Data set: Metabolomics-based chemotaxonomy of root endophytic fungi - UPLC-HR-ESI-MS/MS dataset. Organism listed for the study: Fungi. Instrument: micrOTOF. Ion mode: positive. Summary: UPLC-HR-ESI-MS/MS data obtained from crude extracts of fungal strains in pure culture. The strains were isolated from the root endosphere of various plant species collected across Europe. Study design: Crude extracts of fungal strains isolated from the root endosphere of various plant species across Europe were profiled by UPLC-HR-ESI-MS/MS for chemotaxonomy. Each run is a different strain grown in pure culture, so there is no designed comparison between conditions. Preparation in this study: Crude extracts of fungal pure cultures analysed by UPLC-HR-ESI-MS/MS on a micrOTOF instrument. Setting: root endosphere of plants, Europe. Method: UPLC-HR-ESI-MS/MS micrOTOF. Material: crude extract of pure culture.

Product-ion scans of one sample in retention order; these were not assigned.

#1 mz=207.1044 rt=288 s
-----
mass=95.040, height=487
mass=95.047, height=777
mass=95.053, height=546
mass=115.060, height=632
mass=117.044, height=461
mass=117.065, height=504
mass=120.066, height=512
mass=121.049, height=359
mass=133.029, height=973
mass=145.114, height=367
mass=147.982, height=359
mass=165.059, height=999
mass=180.013, height=290
mass=188.121, height=452
-----

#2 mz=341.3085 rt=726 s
-----
mass=95.078, height=718
mass=95.084, height=983
mass=95.090, height=780
mass=95.096, height=531
mass=96.084, height=671
mass=96.090, height=523
mass=97.095, height=976
mass=97.101, height=999
mass=97.107, height=492
mass=109.090, height=773
mass=109.097, height=937
mass=109.103, height=507
mass=115.115, height=546
mass=130.122, height=531
-----

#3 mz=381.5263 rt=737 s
-----
mass=95.078, height=418
mass=95.084, height=512
mass=95.090, height=427
mass=96.077, height=470
mass=102.134, height=461
mass=109.110, height=470
mass=110.107, height=546
mass=111.116, height=504
mass=123.112, height=999
mass=130.035, height=512
mass=132.108, height=393
mass=144.106, height=538
mass=296.304, height=546
mass=313.390, height=376
-----
